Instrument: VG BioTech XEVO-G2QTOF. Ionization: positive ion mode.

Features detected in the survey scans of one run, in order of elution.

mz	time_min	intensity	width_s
335.200	12.07	5.2e2	4
351.196	12.07	3.6e2	1
200.167	12.07	3.0e2	1
794.549	12.07	3.0e2	2
349.172	12.08	3.9e2	1
171.149	12.08	5.1e2	3
661.458	12.08	5.0e2	1
254.154	12.08	3.3e2	1
365.176	12.08	3.0e2	2
234.964	12.09	4.2e2	5
750.516	12.09	3.4e2	1
226.182	12.10	7.4e2	1
969.640	12.10	3.0e2	1
367.188	12.10	2.9e2	3
705.487	12.10	3.8e2	1
236.964	12.10	4.4e2	4
441.334	12.10	3.5e2	3
837.566	12.10	4.1e2	2
182.193	12.10	3.2e2	1
153.138	12.11	6.6e2	5
529.393	12.11	3.9e2	2
143.126	12.11	3.5e2	1
254.156	12.11	3.2e2	2
881.590	12.11	3.2e2	1
617.452	12.11	3.6e2	1
837.583	12.11	3.3e2	1
200.163	12.11	3.8e2	4
349.183	12.11	3.7e2	1
525.223	12.12	4.2e2	1
351.188	12.12	3.5e2	1
441.336	12.12	3.1e2	1
236.143	12.12	2.9e2	1
529.385	12.12	3.4e2	1
289.143	12.13	6.1e2	1
234.966	12.13	4.0e2	2
335.195	12.13	3.2e2	1
427.377	12.13	7.0e2	3
226.179	12.13	5.1e2	2
485.362	12.13	3.3e2	1
254.153	12.13	3.2e2	1
112.089	12.13	3.0e2	1
233.079	12.14	3.5e2	1
367.184	12.14	3.5e2	2
338.341	12.14	2.9e2	1
171.151	12.14	3.6e2	2
349.178	12.15	5.0e2	2
466.333	12.15	3.0e2	1
226.182	12.15	5.6e2	1
365.171	12.15	3.1e2	1
354.405	12.15	3.3e2	1
207.161	12.15	3.1e2	3
234.963	12.15	5.0e2	1
349.174	12.16	3.6e2	2
124.087	12.16	6.0e2	1
254.153	12.16	4.1e2	5
381.169	12.16	3.4e2	1
143.125	12.17	3.4e2	5
226.180	12.17	6.1e2	1
202.182	12.17	3.1e2	1
289.140	12.18	5.9e2	3
367.193	12.18	4.2e2	1
335.199	12.18	4.4e2	3
367.188	12.18	3.6e2	4
351.185	12.18	3.1e2	0
349.180	12.18	3.7e2	2
200.160	12.19	4.4e2	1
226.175	12.19	3.7e2	1
365.165	12.19	3.4e2	1
153.135	12.19	4.6e2	1
207.158	12.19	3.6e2	3
525.225	12.20	4.3e2	1
427.376	12.20	4.2e2	1
112.086	12.20	4.2e2	1
171.148	12.20	5.5e2	1
153.138	12.21	5.7e2	4
143.125	12.21	3.6e2	3
349.175	12.21	5.7e2	3
226.179	12.22	5.8e2	1
207.158	12.22	3.1e2	1
234.967	12.22	4.2e2	2
240.158	12.23	5.6e2	3
236.146	12.23	3.4e2	1
146.983	12.23	4.6e2	1
284.333	12.23	3.9e2	1
289.142	12.23	6.4e2	3
354.410	12.23	5.0e2	5
335.197	12.24	3.9e2	1
124.089	12.25	3.6e2	1
351.189	12.26	3.4e2	1
289.139	12.26	4.3e2	1
143.127	12.26	3.9e2	1
226.182	12.26	7.4e2	1
525.227	12.26	3.3e2	3
289.142	12.26	6.6e2	1
365.175	12.27	3.0e2	1
335.197	12.27	3.6e2	1
363.156	12.27	3.2e2	1
202.182	12.27	3.2e2	3
236.962	12.28	4.7e2	4
226.180	12.28	7.2e2	4
354.409	12.28	4.9e2	7
254.150	12.28	3.0e2	2
234.964	12.28	5.5e2	7
236.141	12.29	3.0e2	1
289.138	12.30	5.3e2	1
349.178	12.30	4.9e2	4
200.166	12.30	4.3e2	0
254.155	12.30	3.6e2	1
171.149	12.30	4.8e2	6
525.226	12.30	3.7e2	1
236.145	12.30	3.1e2	1
240.158	12.31	5.0e2	3
236.966	12.31	3.8e2	1
367.195	12.31	3.1e2	1
367.183	12.32	3.9e2	2
146.977	12.32	6.2e2	1
124.087	12.32	5.6e2	6
335.199	12.32	4.2e2	3
351.190	12.33	4.4e2	3
112.088	12.33	5.2e2	1
349.185	12.33	4.4e2	1
234.962	12.33	4.1e2	2
289.145	12.34	5.6e2	1
365.172	12.34	3.5e2	1
200.164	12.34	5.4e2	1
254.153	12.34	3.4e2	3
335.196	12.35	5.0e2	2
240.162	12.35	4.4e2	1
525.227	12.36	3.4e2	1
171.148	12.36	4.8e2	2
367.191	12.36	3.2e2	1
245.117	12.37	7.8e2	1
112.086	12.37	4.2e2	2
202.179	12.37	3.0e2	2
240.159	12.37	4.8e2	1
349.176	12.37	4.6e2	5
207.160	12.38	4.0e2	2
354.415	12.38	3.5e2	0
351.193	12.38	3.4e2	3
363.152	12.38	3.2e2	1
289.142	12.38	7.1e2	3
240.159	12.39	3.0e2	1
525.220	12.39	3.3e2	1
335.197	12.39	5.1e2	2
171.151	12.39	4.0e2	1
143.126	12.39	3.8e2	2
354.413	12.40	5.0e2	1
289.139	12.41	6.2e2	1
365.177	12.41	3.9e2	1
242.285	12.41	3.3e2	1
335.201	12.42	4.0e2	2
351.191	12.42	3.5e2	3
365.159	12.42	3.5e2	1
236.963	12.42	5.6e2	3
226.179	12.42	7.7e2	6
236.957	12.43	4.8e2	1
335.194	12.43	3.4e2	1
124.086	12.43	5.2e2	6
351.198	12.43	3.9e2	1
254.155	12.44	3.8e2	5
557.082	12.44	4.3e2	1
153.138	12.44	6.3e2	2
349.182	12.44	4.2e2	2
558.097	12.45	5.9e2	1
289.144	12.45	5.3e2	4
536.165	12.45	5.9e2	3
207.158	12.45	3.6e2	1
236.962	12.46	4.7e2	2
367.185	12.48	4.3e2	2
537.169	12.48	3.2e2	2
200.163	12.48	4.3e2	3
236.141	12.48	3.2e2	5
171.149	12.49	5.5e2	7
559.097	12.49	5.1e2	3
242.285	12.49	3.0e2	2
335.199	12.49	4.3e2	5
143.125	12.49	3.1e2	4
233.080	12.49	3.0e2	1
112.089	12.49	3.7e2	1
354.408	12.50	5.5e2	2
198.148	12.50	3.1e2	1
569.366	12.50	3.6e2	1
234.964	12.50	5.4e2	1
200.167	12.50	3.7e2	1
254.155	12.50	3.6e2	1
153.138	12.50	6.6e2	5
289.138	12.50	6.0e2	4
558.098	12.50	5.5e2	4
367.193	12.51	3.3e2	1
242.283	12.51	3.2e2	3
525.232	12.51	3.2e2	1
143.126	12.51	3.1e2	1
365.173	12.51	2.9e2	2
525.226	12.52	3.2e2	1
289.140	12.52	5.9e2	3
365.166	12.52	3.0e2	1
349.177	12.52	5.6e2	6
353.209	12.53	3.3e2	2
240.156	12.53	3.5e2	1
367.185	12.54	3.5e2	0
525.234	12.54	3.3e2	1
558.088	12.55	3.1e2	2
236.963	12.56	4.7e2	2
559.088	12.56	3.4e2	1
367.194	12.56	3.0e2	2
289.144	12.56	6.1e2	3
171.147	12.56	3.4e2	2
536.169	12.56	3.4e2	3
226.181	12.57	7.5e2	1
240.163	12.57	4.0e2	0
112.089	12.57	3.9e2	1
354.414	12.57	3.8e2	1
242.283	12.57	2.9e2	3
130.159	12.58	7.6e2	6
182.190	12.58	4.5e2	1
171.150	12.58	4.0e2	1
558.100	12.58	3.2e2	1
335.199	12.58	3.8e2	1
226.173	12.58	5.0e2	2
103.132	12.58	3.1e2	1
207.159	12.58	3.1e2	1
202.182	12.58	5.0e2	1
200.165	12.59	5.2e2	5
354.411	12.59	3.0e2	1
525.229	12.59	3.6e2	1
235.182	12.59	2.9e2	1
254.155	12.59	4.8e2	2
557.105	12.59	3.1e2	1
202.179	12.59	4.7e2	5
171.147	12.59	4.6e2	2
236.146	12.59	4.2e2	1
335.193	12.59	3.3e2	1
170.096	12.60	3.6e2	1
124.086	12.60	4.0e2	2
240.159	12.60	7.0e2	4
198.148	12.60	3.4e2	2
557.096	12.61	3.0e2	1
143.126	12.61	3.7e2	2
233.084	12.61	2.9e2	1
289.145	12.62	6.9e2	2
351.194	12.62	3.2e2	2
365.170	12.62	3.2e2	0
289.138	12.62	6.2e2	2
349.178	12.62	3.5e2	3
254.156	12.63	5.4e2	2
200.160	12.63	4.3e2	0
234.963	12.63	5.8e2	4
349.175	12.64	3.6e2	3
367.189	12.64	3.8e2	0
335.195	12.64	3.3e2	1
226.176	12.64	5.0e2	1
254.152	12.64	4.5e2	1
236.144	12.65	3.0e2	1
207.156	12.65	3.7e2	1
335.202	12.66	3.7e2	1
226.180	12.66	5.3e2	1
236.964	12.66	4.7e2	2
254.157	12.66	3.0e2	1
365.171	12.66	2.9e2	1
200.164	12.66	4.0e2	1
525.233	12.66	3.2e2	1
234.964	12.67	6.9e2	1
335.196	12.67	3.5e2	1
251.187	12.68	2.9e2	1
234.960	12.68	4.2e2	1
124.087	12.68	6.2e2	1
226.178	12.69	5.3e2	1
202.184	12.69	3.3e2	1
236.960	12.69	5.1e2	1
289.145	12.69	5.1e2	1
240.158	12.69	4.2e2	1
130.157	12.69	3.4e2	1
171.150	12.69	3.7e2	2
367.187	12.70	3.2e2	2
349.178	12.70	4.0e2	2
335.202	12.70	2.9e2	1
146.983	12.71	3.6e2	1
70.065	12.71	3.2e2	1
236.962	12.71	5.4e2	2
124.087	12.72	5.7e2	4
234.963	12.73	5.4e2	4
240.162	12.73	2.9e2	1
112.087	12.73	5.4e2	4
335.192	12.73	4.0e2	1
365.173	12.73	3.1e2	1
226.183	12.74	3.7e2	1
236.965	12.74	3.6e2	1
349.179	12.74	3.5e2	1
236.142	12.74	2.9e2	3
335.199	12.74	4.8e2	2
525.227	12.74	4.3e2	4
245.118	12.75	8.0e2	1
289.138	12.75	4.8e2	1
351.193	12.75	3.4e2	2
226.179	12.75	3.9e2	0
171.149	12.75	3.6e2	1
289.143	12.76	4.1e2	2
153.138	12.76	2.9e2	1
349.175	12.76	3.5e2	1
225.171	12.76	4.7e2	1
225.162	12.77	3.7e2	1
525.219	12.77	3.1e2	1
143.128	12.77	5.3e2	1
463.157	12.77	4.7e2	1
286.908	12.77	4.6e2	1
226.013	12.77	7.8e2	0
110.008	12.77	6.8e2	2
190.980	12.77	6.6e2	0
251.141	12.77	6.0e2	1
392.042	12.77	5.3e2	1
169.044	12.77	4.6e2	1
409.178	12.77	4.2e2	1
104.109	12.77	3.9e2	1
200.131	12.77	3.5e2	1
411.101	12.78	7.9e2	1
441.121	12.78	6.9e2	1
453.214	12.78	6.2e2	0
125.969	12.78	6.0e2	1
183.963	12.78	5.3e2	2
136.062	12.78	4.8e2	2
138.054	12.78	4.7e2	1
116.069	12.78	4.6e2	1
121.065	12.78	3.7e2	1
335.074	12.78	3.6e2	1
323.076	12.78	3.4e2	0
975.562	12.78	3.2e2	1
497.236	12.78	3.1e2	1
153.031	12.78	4.9e2	2
121.062	12.78	4.8e2	1
118.087	12.78	4.7e2	1
95.045	12.78	4.0e2	1
221.993	12.78	3.8e2	1
341.900	12.78	3.7e2	1
88.076	12.78	3.1e2	1
392.033	12.78	3.1e2	1
447.042	12.78	5.0e2	0
176.010	12.78	4.4e2	0
203.563	12.78	6.1e2	1
382.929	12.78	5.0e2	1
355.935	12.78	4.0e2	2
221.990	12.78	2.9e2	1
200.023	12.78	5.5e2	1
399.039	12.78	5.4e2	1
183.960	12.78	4.4e2	1
180.989	12.78	3.3e2	1
116.073	12.78	3.0e2	1
220.537	12.79	7.7e2	1
127.039	12.79	5.3e2	1
160.025	12.79	5.2e2	1
85.027	12.79	4.9e2	1
382.924	12.79	4.4e2	1
145.049	12.79	4.3e2	1
84.081	12.79	4.1e2	1
204.064	12.79	3.5e2	1
497.258	12.79	3.3e2	1
147.076	12.79	3.3e2	2
161.022	12.79	3.1e2	1
157.973	12.79	2.9e2	1
225.985	12.79	2.9e2	1
200.025	12.79	6.8e2	1
236.990	12.79	5.3e2	1
201.023	12.79	4.5e2	1
73.532	12.79	4.2e2	1
282.991	12.79	3.2e2	1
206.977	12.79	3.1e2	1
153.959	12.79	4.6e2	3
202.997	12.79	4.2e2	1
278.017	12.79	3.8e2	1
218.977	12.79	3.6e2	1
91.003	12.79	3.5e2	1
315.923	12.79	3.2e2	1
137.964	12.79	6.1e2	3
295.884	12.79	5.2e2	1
343.929	12.79	4.4e2	1
94.545	12.79	4.1e2	2
226.015	12.79	3.5e2	1
89.508	12.79	5.0e2	1
180.002	12.79	4.6e2	1
331.041	12.79	3.8e2	1
92.004	12.79	3.8e2	2
89.007	12.80	4.8e2	1
257.938	12.80	4.5e2	1
191.019	12.80	3.2e2	1
127.967	12.80	3.1e2	1
334.912	12.80	2.9e2	1
132.531	12.80	7.3e2	2
154.967	12.80	7.1e2	3
231.974	12.80	6.6e2	1
99.969	12.80	6.2e2	1
117.958	12.80	5.7e2	2
284.910	12.80	5.2e2	3
160.098	12.80	5.1e2	1
169.973	12.80	4.0e2	1
304.894	12.80	3.7e2	2
114.016	12.80	7.9e2	2
143.981	12.80	7.1e2	2
91.007	12.80	6.3e2	2
92.502	12.80	6.3e2	1
113.518	12.80	4.0e2	3
101.962	12.80	3.7e2	1
